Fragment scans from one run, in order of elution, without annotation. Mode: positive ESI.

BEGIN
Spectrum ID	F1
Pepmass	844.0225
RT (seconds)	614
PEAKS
509.457 | 11; 523.469 | 13; 537.487 | 15; 549.489 | 8; 573.487 | 21; 601.520 | 11; 782.562 | 8; 782.725 | 32;
811.711 | 8; 829.726 | 100
END

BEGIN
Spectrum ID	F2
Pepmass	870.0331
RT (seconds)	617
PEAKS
509.456 | 41; 521.457 | 9; 523.472 | 21; 535.471 | 42; 537.488 | 19; 549.487 | 42; 563.502 | 41; 577.516 | 12;
591.532 | 8; 808.734 | 100
END

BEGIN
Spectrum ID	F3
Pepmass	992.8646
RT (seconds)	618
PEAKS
88.113 | 16; 942.843 | 100; 992.856 | 99
END

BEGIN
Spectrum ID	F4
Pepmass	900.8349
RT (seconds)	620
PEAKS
599.501 | 29; 600.505 | 80; 601.510 | 100; 602.520 | 90; 603.523 | 100; 604.537 | 25; 605.539 | 27; 627.525 | 12;
865.747 | 16; 883.762 | 93
END

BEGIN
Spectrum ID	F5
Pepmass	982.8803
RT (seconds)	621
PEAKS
102.129 | 29; 913.789 | 1; 939.768 | 1; 956.765 | 6; 956.858 | 19; 965.718 | 1; 982.877 | 100
END

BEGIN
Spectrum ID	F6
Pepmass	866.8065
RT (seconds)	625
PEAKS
239.236 | 4; 265.251 | 3; 313.272 | 3; 547.468 | 3; 549.484 | 66; 551.500 | 46; 575.500 | 100; 577.514 | 42;
603.531 | 25; 866.811 | 3
END

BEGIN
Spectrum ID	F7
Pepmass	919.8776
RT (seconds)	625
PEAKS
88.114 | 84; 89.117 | 9; 604.533 | 3; 612.890 | 2; 613.890 | 41; 614.894 | 100; 615.898 | 58; 892.740 | 6;
892.824 | 24; 916.883 | 2
END

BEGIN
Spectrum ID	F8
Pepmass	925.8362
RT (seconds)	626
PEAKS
577.519 | 22; 578.523 | 36; 603.535 | 52; 604.539 | 100; 625.519 | 37; 626.523 | 78; 628.537 | 15; 651.534 | 18;
652.538 | 46; 908.778 | 77
END

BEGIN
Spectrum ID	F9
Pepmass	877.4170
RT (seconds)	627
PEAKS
575.500 | 29; 576.507 | 43; 577.512 | 100; 578.518 | 69; 579.525 | 56; 580.528 | 26; 601.516 | 27; 602.523 | 39;
603.526 | 74; 604.530 | 38
END

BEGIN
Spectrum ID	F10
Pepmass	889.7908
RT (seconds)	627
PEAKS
576.505 | 60; 577.510 | 100; 578.517 | 97; 579.524 | 88; 580.525 | 46; 602.519 | 49; 603.524 | 84; 604.528 | 65;
877.790 | 36; 889.795 | 68
END

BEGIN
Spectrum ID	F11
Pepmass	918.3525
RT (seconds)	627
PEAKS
611.909 | 3; 612.885 | 22; 613.890 | 100; 614.898 | 24; 615.896 | 2; 915.403 | 2; 918.348 | 83
END

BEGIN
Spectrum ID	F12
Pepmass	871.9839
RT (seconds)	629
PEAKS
313.276 | 3; 369.351 | 12; 527.485 | 5; 545.489 | 3; 575.501 | 11; 577.515 | 6; 601.518 | 34; 839.747 | 8;
857.695 | 4; 857.755 | 100
END

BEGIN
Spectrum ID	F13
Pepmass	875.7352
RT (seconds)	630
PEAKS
575.500 | 71; 576.503 | 94; 577.515 | 71; 578.518 | 82; 601.515 | 78; 602.519 | 100; 603.536 | 11; 604.533 | 21;
858.759 | 42; 872.982 | 8
END

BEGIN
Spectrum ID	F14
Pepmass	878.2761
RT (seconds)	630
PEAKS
575.500 | 45; 576.505 | 84; 577.514 | 67; 578.517 | 100; 579.523 | 30; 580.527 | 22; 601.516 | 41; 602.519 | 87;
603.525 | 29; 604.529 | 36
END

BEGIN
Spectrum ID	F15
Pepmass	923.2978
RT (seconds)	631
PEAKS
610.871 | 7; 611.878 | 41; 612.882 | 39; 613.890 | 13; 614.897 | 1; 897.871 | 1; 915.333 | 2; 915.805 | 4;
916.337 | 28; 923.306 | 100
END

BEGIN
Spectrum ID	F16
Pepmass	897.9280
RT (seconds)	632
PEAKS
239.238 | 3; 535.471 | 5; 537.487 | 69; 549.486 | 15; 551.501 | 27; 563.503 | 100; 565.518 | 10; 577.519 | 61;
591.537 | 13; 836.767 | 43
END

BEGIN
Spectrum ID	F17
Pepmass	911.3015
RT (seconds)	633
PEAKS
606.846 | 9; 607.857 | 8; 608.859 | 7; 609.869 | 7; 610.876 | 5; 905.754 | 100; 908.765 | 8; 909.297 | 6;
909.778 | 33; 911.308 | 43
END

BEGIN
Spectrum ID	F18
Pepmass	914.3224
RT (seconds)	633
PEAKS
601.518 | 11; 609.865 | 22; 610.872 | 24; 611.879 | 19; 612.885 | 11; 615.533 | 14; 617.550 | 12; 905.756 | 13;
911.308 | 11; 914.328 | 100
END

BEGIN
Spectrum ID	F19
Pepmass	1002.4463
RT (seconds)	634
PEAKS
102.129 | 9; 653.546 | 7; 729.579 | 6; 984.891 | 61; 985.411 | 19; 985.725 | 14; 985.829 | 14; 985.894 | 100;
985.950 | 6; 1002.443 | 48
END

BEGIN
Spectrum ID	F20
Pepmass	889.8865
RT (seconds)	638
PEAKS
589.516 | 99; 590.519 | 56; 591.533 | 88; 592.535 | 51; 601.516 | 79; 602.518 | 61; 603.532 | 36; 615.536 | 28;
870.862 | 45; 871.858 | 100
END

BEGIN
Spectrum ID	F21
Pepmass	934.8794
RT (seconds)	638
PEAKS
102.129 | 37; 339.288 | 5; 341.303 | 5; 603.531 | 6; 605.547 | 58; 625.512 | 21; 627.530 | 22; 909.785 | 6;
926.810 | 34; 934.873 | 100
END

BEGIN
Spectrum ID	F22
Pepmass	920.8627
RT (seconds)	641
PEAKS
88.113 | 14; 577.516 | 3; 578.519 | 2; 599.496 | 2; 603.534 | 2; 625.512 | 2; 881.754 | 81; 920.857 | 100
END

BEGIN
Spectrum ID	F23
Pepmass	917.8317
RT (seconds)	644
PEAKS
602.520 | 3; 603.531 | 6; 604.535 | 10; 613.892 | 4; 617.547 | 9; 618.550 | 20; 620.565 | 4; 630.549 | 3;
907.768 | 100; 917.830 | 92
END

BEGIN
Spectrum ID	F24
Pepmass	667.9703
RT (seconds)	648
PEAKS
135.117 | 3; 147.117 | 5; 161.133 | 5; 175.149 | 3; 243.211 | 3; 244.214 | 2; 259.242 | 2; 369.352 | 93;
370.355 | 100; 371.358 | 7
END

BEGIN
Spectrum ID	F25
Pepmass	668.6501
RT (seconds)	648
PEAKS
147.118 | 2; 161.133 | 3; 369.353 | 43; 370.357 | 100; 371.360 | 60
END

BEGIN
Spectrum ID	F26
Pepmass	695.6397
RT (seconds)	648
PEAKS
303.230 | 3; 369.351 | 6; 370.355 | 18; 371.358 | 23; 372.361 | 9; 580.535 | 8; 671.571 | 100; 695.644 | 22
END

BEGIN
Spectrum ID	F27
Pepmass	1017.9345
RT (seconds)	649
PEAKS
369.351 | 46; 577.516 | 6; 589.519 | 6; 591.532 | 35; 593.547 | 5; 603.532 | 18; 605.546 | 3; 617.550 | 8;
890.812 | 27; 1017.932 | 100
END

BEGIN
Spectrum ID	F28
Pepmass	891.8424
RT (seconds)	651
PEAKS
369.351 | 40; 577.517 | 16; 578.521 | 25; 590.521 | 21; 591.532 | 47; 592.536 | 100; 594.552 | 16; 603.533 | 20;
604.535 | 43; 618.552 | 31
END

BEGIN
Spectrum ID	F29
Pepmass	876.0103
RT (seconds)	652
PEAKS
551.500 | 9; 575.501 | 6; 576.508 | 14; 577.517 | 23; 578.522 | 12; 579.533 | 18; 601.515 | 9; 602.521 | 12;
603.533 | 13; 857.756 | 100
END

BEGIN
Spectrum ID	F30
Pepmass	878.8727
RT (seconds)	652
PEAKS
265.253 | 4; 551.503 | 5; 577.516 | 100; 579.088 | 4; 579.531 | 90; 605.547 | 96; 607.157 | 5; 607.558 | 5;
861.790 | 7; 876.002 | 6
END

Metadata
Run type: pooled QC
Study: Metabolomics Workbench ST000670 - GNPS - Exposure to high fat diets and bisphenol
